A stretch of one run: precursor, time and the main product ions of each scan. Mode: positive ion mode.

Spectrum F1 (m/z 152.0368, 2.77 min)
79.005=13; 80.001=9; 91.006=5; 96.000=18; 105.012=10; 106.023=32; 107.022=10; 108.004=10; 109.009=6; 110.019=19; 111.997=5; 116.008=7; 117.017=19; 122.021=7; 126.017=5; 133.015=60; 134.023=100; 152.037=12

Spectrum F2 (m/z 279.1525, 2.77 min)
98.932=6; 103.011=7; 108.002=18; 120.041=100; 121.046=7; 122.024=6; 124.047=15; 150.021=12; 155.977=8; 160.045=5; 162.058=5; 177.025=6; 204.018=7; 204.075=5; 221.058=12; 232.074=6; 234.088=6; 277.137=6

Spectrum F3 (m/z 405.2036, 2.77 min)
86.049=48; 120.041=100; 136.039=81; 163.007=20; 165.070=31; 186.069=19; 195.060=52; 202.061=16; 204.075=18; 211.119=25; 214.085=16; 242.060=17; 247.087=61; 276.115=18; 388.137=19; 402.181=16; 403.181=60; 405.199=40

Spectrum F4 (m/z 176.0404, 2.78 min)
80.985=20; 117.019=11; 118.024=20; 120.042=11; 130.027=20; 131.035=17; 133.015=43; 134.023=34; 145.041=10; 146.026=65; 147.034=40; 148.041=42; 158.029=13; 159.060=13; 160.042=12; 160.067=26; 174.061=13; 176.040=100

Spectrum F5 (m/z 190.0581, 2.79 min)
95.004=17; 108.003=33; 118.025=18; 119.033=10; 122.021=14; 133.015=13; 134.023=9; 144.046=28; 146.025=29; 147.033=100; 148.040=28; 160.043=13; 162.023=10; 162.060=17; 172.046=13; 188.043=25; 188.079=28; 190.059=70

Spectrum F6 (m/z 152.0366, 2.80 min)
79.004=15; 80.985=13; 95.999=13; 106.022=43; 107.004=8; 107.030=8; 110.018=17; 116.007=8; 117.018=12; 123.029=8; 132.006=8; 133.015=62; 134.023=100; 135.028=9; 135.056=11; 150.022=18; 150.058=20; 152.037=13

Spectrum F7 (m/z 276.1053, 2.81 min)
108.003=40; 120.041=33; 150.058=22; 160.044=22; 176.042=28; 186.064=24; 200.081=22; 202.058=23; 214.063=20; 215.047=24; 216.041=24; 230.095=27; 232.074=31; 232.112=21; 258.094=25; 274.088=57; 274.125=100; 276.105=40

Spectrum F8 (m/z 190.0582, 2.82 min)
91.009=4; 95.004=34; 96.001=9; 108.002=53; 109.010=17; 118.025=6; 133.015=24; 144.046=7; 146.025=52; 147.033=29; 148.041=22; 159.036=5; 160.043=10; 162.059=8; 172.047=6; 188.042=10; 188.079=8; 190.058=100

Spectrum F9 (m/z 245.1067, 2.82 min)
70.013=16; 108.003=15; 120.041=59; 136.039=13; 146.026=12; 153.033=17; 154.040=100; 155.044=10; 159.060=14; 172.081=17; 188.043=18; 200.081=9; 202.060=9; 217.109=8; 226.064=10; 229.051=28; 243.093=10; 245.108=16

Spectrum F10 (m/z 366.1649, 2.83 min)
96.000=10; 98.052=11; 120.041=12; 135.007=17; 136.025=100; 137.024=16; 144.994=13; 148.028=70; 149.029=12; 163.007=86; 172.053=11; 174.059=11; 176.040=12; 204.098=72; 252.083=11; 309.119=33; 364.113=17; 364.155=29

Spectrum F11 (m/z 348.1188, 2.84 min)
80.986=25; 120.041=11; 136.037=8; 137.023=8; 148.027=56; 149.027=12; 163.008=12; 177.025=21; 216.064=100; 217.067=12; 218.092=9; 244.075=9; 286.093=8; 328.102=8; 330.116=9; 346.119=13; 346.154=33; 346.190=16

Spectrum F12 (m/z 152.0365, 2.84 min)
79.006=23; 80.985=15; 91.008=9; 95.998=28; 104.007=15; 106.022=35; 108.045=10; 110.017=12; 111.997=8; 116.010=9; 117.016=21; 122.021=8; 124.037=12; 133.016=65; 134.023=100; 135.028=9; 150.060=12; 152.036=22

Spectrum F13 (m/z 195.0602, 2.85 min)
83.013=6; 108.998=4; 110.030=23; 123.004=12; 138.030=100; 139.033=6; 149.073=4; 195.061=31

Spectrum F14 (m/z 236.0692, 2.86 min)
108.001=9; 120.005=35; 121.012=7; 122.021=19; 126.017=7; 133.015=15; 134.023=9; 144.045=10; 146.026=13; 147.033=37; 148.005=100; 148.040=33; 149.012=32; 160.041=8; 162.059=57; 172.046=21; 190.059=80; 191.062=10

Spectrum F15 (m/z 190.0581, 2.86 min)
91.008=10; 95.004=31; 95.998=9; 108.002=36; 109.010=16; 118.024=11; 133.015=33; 144.046=16; 146.025=53; 147.033=33; 148.041=24; 160.045=13; 162.059=15; 164.039=31; 172.045=11; 188.044=13; 188.079=12; 190.059=100

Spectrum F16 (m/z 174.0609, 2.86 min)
80.000=11; 93.012=12; 95.005=33; 117.017=24; 130.027=81; 131.033=15; 132.043=16; 133.015=10; 144.045=12; 145.044=9; 146.026=10; 146.060=10; 147.033=7; 148.041=11; 159.060=7; 160.068=12; 172.045=9; 174.062=100

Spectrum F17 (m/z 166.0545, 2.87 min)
107.030=38; 108.036=23; 118.025=26; 120.043=41; 122.020=32; 124.025=33; 124.984=30; 125.032=38; 133.015=41; 137.034=78; 146.026=83; 148.041=100; 149.049=38; 152.059=25; 164.039=28; 164.075=54; 164.114=30; 166.053=42

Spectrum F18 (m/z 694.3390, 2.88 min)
86.050=14; 110.030=68; 155.060=50; 156.044=77; 159.059=100; 160.062=10; 163.007=11; 240.076=30; 324.132=13; 325.117=13; 325.174=14; 341.160=16; 342.144=26; 353.169=30; 539.259=13; 648.327=14; 676.323=16; 694.339=81

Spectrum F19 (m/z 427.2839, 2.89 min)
70.014=28; 86.049=11; 136.039=6; 163.007=10; 169.103=34; 183.121=100; 184.123=11; 190.059=6; 195.060=7; 197.102=37; 211.120=42; 231.147=26; 267.130=22; 328.210=45; 329.211=7; 425.169=20; 425.245=15; 427.283=8

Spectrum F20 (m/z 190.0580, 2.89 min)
95.005=17; 108.002=39; 118.024=15; 122.021=11; 130.029=15; 133.015=42; 134.023=17; 144.046=18; 146.026=55; 147.033=43; 148.040=26; 160.043=18; 162.060=30; 164.038=18; 172.045=11; 188.042=14; 188.079=18; 190.058=100

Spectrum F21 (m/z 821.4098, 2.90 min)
110.030=25; 155.059=47; 156.044=24; 159.059=17; 240.076=18; 324.131=17; 341.160=16; 342.144=25; 368.146=83; 369.133=36; 453.236=12; 481.235=45; 482.227=19; 667.318=11; 805.383=10; 818.319=11; 819.405=14; 821.411=100

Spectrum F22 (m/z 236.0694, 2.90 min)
107.030=22; 108.002=19; 120.005=24; 122.021=23; 134.024=19; 144.047=40; 146.026=30; 147.034=35; 148.005=98; 148.041=55; 149.012=40; 162.060=82; 172.044=30; 176.041=30; 190.058=100; 191.063=21; 218.055=28; 234.091=21

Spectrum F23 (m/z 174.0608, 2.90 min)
95.004=25; 96.001=10; 103.012=20; 117.018=16; 118.023=12; 130.028=58; 131.034=22; 132.043=10; 133.015=29; 144.047=13; 146.025=15; 147.033=13; 148.041=27; 158.028=10; 159.060=12; 160.068=14; 162.011=13; 174.061=100

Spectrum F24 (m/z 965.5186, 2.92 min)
145.014=5; 163.028=5; 229.100=3; 239.157=5; 285.167=100; 286.171=20; 303.180=49; 304.183=9

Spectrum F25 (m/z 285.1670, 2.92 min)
105.027=64; 131.048=49; 143.051=37; 145.066=57; 155.053=43; 157.068=44; 169.070=52; 183.088=100; 195.064=38; 195.091=37; 197.106=47; 211.122=45; 229.097=28; 239.158=85; 267.093=31; 268.103=70; 283.093=40; 283.127=74

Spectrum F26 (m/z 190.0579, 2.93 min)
108.002=29; 118.025=13; 133.015=26; 134.023=12; 144.045=23; 146.025=49; 147.033=44; 148.041=13; 158.027=17; 159.035=14; 160.044=28; 162.059=19; 170.029=12; 172.045=22; 174.061=13; 188.043=19; 188.079=13; 190.058=100

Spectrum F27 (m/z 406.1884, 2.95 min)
70.014=4; 83.996=9; 86.050=17; 112.071=4; 120.040=11; 132.064=10; 136.039=100; 137.042=8; 149.035=7; 152.073=9; 153.031=4; 160.043=4; 195.060=6; 202.060=12; 247.087=27; 248.093=5; 263.156=4; 404.140=10

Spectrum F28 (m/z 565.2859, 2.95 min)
110.029=100; 111.033=8; 155.060=63; 156.063=7; 159.059=82; 160.062=8; 187.059=7; 197.102=8; 279.109=7; 296.134=10; 307.104=6; 324.133=12; 341.160=11; 520.265=26; 521.266=8; 548.258=10; 562.214=7; 565.286=57

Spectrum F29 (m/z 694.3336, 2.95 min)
86.050=20; 110.030=83; 136.039=12; 155.059=65; 156.044=74; 159.059=100; 163.007=27; 324.131=13; 325.115=14; 341.158=19; 342.143=23; 649.315=14; 691.251=15; 691.307=15; 691.344=18; 692.247=24; 692.347=19; 694.336=70

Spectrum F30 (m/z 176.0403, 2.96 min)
95.005=11; 103.012=15; 117.017=22; 118.024=10; 130.028=31; 131.032=12; 132.043=20; 133.015=49; 134.022=34; 146.026=25; 147.032=13; 148.041=100; 150.021=23; 160.043=25; 160.067=13; 161.051=12; 174.061=43; 176.040=61

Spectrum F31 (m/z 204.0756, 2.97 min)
118.025=15; 122.020=19; 130.028=13; 132.042=31; 134.023=15; 136.038=26; 146.026=18; 147.033=17; 148.042=18; 158.027=13; 160.043=49; 161.052=100; 162.057=31; 174.062=14; 178.056=15; 202.060=20; 202.096=21; 204.077=54

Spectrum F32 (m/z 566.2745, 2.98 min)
110.030=80; 111.032=5; 132.043=4; 155.060=30; 156.044=91; 157.047=6; 159.059=100; 160.062=10; 187.058=6; 197.102=9; 296.134=7; 324.132=8; 325.116=11; 341.160=4; 342.143=11; 520.265=14; 548.259=6; 566.274=36

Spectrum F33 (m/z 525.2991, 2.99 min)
86.049=29; 110.030=99; 120.041=8; 156.043=7; 158.085=13; 163.007=11; 166.030=8; 186.084=9; 209.078=15; 227.091=100; 228.093=11; 251.127=8; 334.098=8; 436.248=9; 522.182=18; 523.206=17; 523.254=13; 525.297=28

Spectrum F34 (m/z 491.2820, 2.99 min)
70.014=33; 86.050=32; 136.040=76; 147.009=78; 169.102=30; 195.059=42; 197.101=38; 233.106=96; 261.105=37; 293.138=62; 295.149=62; 311.148=55; 329.161=100; 392.209=52; 488.209=36; 489.173=44; 489.208=42; 491.279=31

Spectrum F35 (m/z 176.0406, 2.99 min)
80.987=22; 103.011=20; 106.023=21; 120.042=27; 130.027=68; 131.036=27; 132.008=31; 132.042=32; 133.015=62; 134.022=46; 146.026=27; 147.033=21; 148.041=100; 150.021=58; 160.043=34; 160.066=22; 174.061=57; 176.041=65

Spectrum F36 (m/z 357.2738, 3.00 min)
80.986=3; 86.049=100; 87.052=5; 98.052=10; 108.003=4; 110.020=4; 120.041=5; 131.081=8; 136.040=4; 146.026=5; 163.007=4; 199.154=82; 200.156=8; 226.067=3; 227.152=18; 338.125=4; 340.144=4; 355.155=17

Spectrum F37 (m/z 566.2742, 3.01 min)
110.030=95; 111.033=5; 155.059=40; 156.044=73; 157.046=5; 159.059=100; 160.062=11; 187.058=7; 195.060=5; 197.101=11; 296.135=6; 324.132=9; 325.117=11; 342.145=10; 520.264=15; 548.261=8; 564.249=7; 566.274=35

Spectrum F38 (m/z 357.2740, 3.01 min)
80.985=14; 86.049=100; 87.053=10; 96.000=9; 98.052=29; 108.003=11; 120.041=11; 131.080=10; 137.024=9; 166.060=8; 199.155=86; 200.156=9; 227.095=8; 227.153=21; 310.127=8; 338.125=8; 340.144=9; 355.155=48

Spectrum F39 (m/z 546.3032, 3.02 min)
84.033=2; 86.048=2; 110.029=2; 147.008=3; 163.007=4; 177.026=2; 195.061=19; 196.064=2; 313.164=4; 366.232=27; 367.234=8; 384.243=22; 385.246=7; 543.225=4; 543.277=3; 544.219=6; 544.286=3; 546.305=100

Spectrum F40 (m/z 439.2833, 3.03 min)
70.014=23; 80.985=13; 86.049=24; 116.030=26; 120.041=19; 136.040=12; 137.022=11; 163.009=12; 177.025=11; 183.120=96; 211.119=100; 212.124=12; 229.132=42; 326.194=28; 422.154=12; 436.198=12; 437.170=33; 437.197=31

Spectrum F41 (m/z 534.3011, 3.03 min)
86.049=12; 98.053=13; 110.027=14; 120.042=14; 136.041=18; 137.023=11; 147.009=12; 163.008=40; 195.059=21; 247.124=12; 295.152=11; 313.163=16; 354.233=32; 372.243=27; 531.218=33; 531.289=14; 532.211=64; 534.303=100

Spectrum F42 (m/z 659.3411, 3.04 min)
120.042=19; 141.067=22; 169.067=41; 199.080=21; 217.109=7; 227.079=46; 229.096=12; 247.108=10; 316.153=9; 344.169=100; 345.172=21; 491.249=13; 656.272=14; 656.336=9; 657.244=9; 657.286=14; 657.319=14; 659.340=44

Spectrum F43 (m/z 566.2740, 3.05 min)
86.049=8; 110.030=94; 155.059=39; 156.043=83; 157.045=8; 159.059=100; 160.062=8; 163.007=8; 197.102=13; 324.133=11; 325.116=11; 342.143=13; 520.264=21; 548.259=8; 563.244=10; 564.228=20; 564.344=13; 566.271=52

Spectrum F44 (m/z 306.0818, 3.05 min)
80.985=4; 96.000=13; 160.043=9; 162.022=7; 176.040=4; 188.041=8; 190.059=4; 192.075=4; 204.040=6; 232.038=7; 233.046=100; 234.051=20; 258.095=4; 260.073=10; 304.108=5; 304.140=7; 304.172=4; 306.083=7

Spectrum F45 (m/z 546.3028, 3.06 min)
86.050=17; 110.030=13; 120.042=11; 136.038=10; 147.009=9; 163.006=18; 177.025=12; 188.044=8; 195.059=51; 211.117=9; 258.096=11; 313.166=12; 366.230=36; 384.242=17; 543.213=26; 543.268=16; 544.217=41; 546.305=100

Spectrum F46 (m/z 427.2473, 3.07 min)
86.049=100; 137.023=11; 154.089=13; 177.025=11; 183.120=26; 188.043=10; 195.061=23; 197.102=68; 203.113=23; 211.119=11; 216.099=17; 225.101=11; 231.147=10; 328.209=16; 424.166=10; 424.203=12; 425.164=24; 425.205=26

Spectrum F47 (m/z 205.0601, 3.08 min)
115.013=37; 122.021=25; 136.039=36; 145.030=36; 147.031=26; 148.041=41; 160.043=73; 161.030=45; 161.048=36; 162.034=33; 162.059=26; 163.044=26; 176.040=25; 178.056=75; 187.057=26; 188.042=35; 192.013=26; 205.061=100

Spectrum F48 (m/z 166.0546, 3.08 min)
94.020=4; 96.000=4; 104.006=10; 105.015=8; 109.010=30; 110.016=4; 122.020=4; 124.037=21; 133.015=57; 148.042=100; 149.044=9; 151.029=11; 152.061=5; 164.040=3; 166.055=31

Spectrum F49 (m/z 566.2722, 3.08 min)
86.050=11; 110.029=99; 155.059=32; 156.044=82; 159.059=100; 160.064=10; 163.007=13; 181.141=13; 197.102=11; 324.130=10; 325.117=11; 342.144=13; 520.264=18; 563.241=14; 563.270=15; 564.225=32; 564.341=17; 566.271=60

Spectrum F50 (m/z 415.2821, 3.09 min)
86.049=73; 95.999=30; 110.030=31; 136.041=28; 137.027=43; 143.084=51; 157.102=50; 159.061=32; 163.008=28; 171.083=43; 176.042=31; 187.060=26; 190.060=27; 195.061=78; 245.162=38; 270.106=33; 413.168=100; 413.199=74

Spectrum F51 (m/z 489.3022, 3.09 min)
70.013=11; 86.049=24; 110.030=14; 120.042=10; 137.024=12; 141.032=14; 152.073=41; 163.008=13; 180.072=40; 183.122=11; 189.028=10; 195.060=21; 209.104=12; 227.115=14; 486.169=13; 486.218=22; 487.221=28; 489.303=100

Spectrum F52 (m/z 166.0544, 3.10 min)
80.000=4; 104.007=8; 105.014=6; 109.010=26; 110.016=4; 118.025=3; 120.041=5; 122.020=8; 124.036=17; 133.015=42; 134.022=5; 148.041=100; 149.045=7; 151.027=7; 166.055=27

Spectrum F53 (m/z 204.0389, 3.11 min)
80.985=10; 103.010=11; 118.025=19; 130.028=22; 133.015=45; 134.022=12; 146.024=23; 147.032=16; 148.041=100; 149.045=12; 158.027=71; 159.034=15; 160.044=17; 161.050=17; 176.040=31; 178.057=15; 190.034=9; 204.040=82

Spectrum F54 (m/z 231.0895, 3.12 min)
108.025=4; 121.036=34; 137.023=3; 146.025=4; 160.043=5; 186.060=4; 187.059=3; 188.078=3; 190.059=3; 199.060=21; 215.056=100; 216.064=52; 217.069=6; 231.090=55

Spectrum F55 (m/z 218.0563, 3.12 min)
103.011=32; 108.002=31; 118.025=33; 131.033=31; 132.042=40; 144.047=35; 146.026=73; 147.032=49; 148.040=43; 160.041=42; 172.046=69; 174.057=54; 175.032=42; 200.044=35; 201.079=32; 216.079=74; 216.115=38; 218.058=100

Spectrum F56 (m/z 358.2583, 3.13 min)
86.049=100; 87.053=6; 132.064=5; 197.101=3; 199.154=39; 200.157=4; 227.152=6; 245.164=13; 356.140=6; 356.172=5

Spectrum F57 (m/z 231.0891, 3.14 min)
108.002=6; 121.036=34; 160.042=7; 162.024=9; 173.048=6; 174.036=10; 174.058=6; 186.064=8; 187.063=8; 188.056=9; 189.062=8; 190.034=9; 198.040=8; 199.060=17; 201.029=9; 215.057=100; 216.063=49; 231.085=72

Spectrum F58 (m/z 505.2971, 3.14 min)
70.014=7; 80.985=4; 141.030=6; 152.073=49; 153.076=6; 155.048=4; 180.073=36; 181.075=4; 183.120=6; 209.104=8; 211.118=4; 240.150=3; 328.210=5; 406.224=14; 407.229=4; 502.189=3; 503.213=4; 505.298=100

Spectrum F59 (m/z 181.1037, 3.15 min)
95.015=12; 109.034=13; 110.044=3; 111.050=19; 122.019=5; 123.021=6; 124.036=3; 125.031=4; 136.039=3; 137.033=7; 138.042=100; 139.050=61; 140.052=3; 154.031=3; 162.060=3; 181.104=18

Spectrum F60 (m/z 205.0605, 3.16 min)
118.024=46; 122.022=23; 130.028=22; 132.044=100; 133.017=21; 133.048=19; 134.022=22; 144.046=26; 146.027=31; 147.034=31; 148.041=47; 158.027=25; 160.044=32; 161.049=39; 176.040=25; 176.078=20; 188.042=34; 189.049=27

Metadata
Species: Pseudomonas fluorescens
Acquired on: impact HD
Time: day 4
Material: ground coffee culture extract
Extract: 50% methanol in water
Dataset: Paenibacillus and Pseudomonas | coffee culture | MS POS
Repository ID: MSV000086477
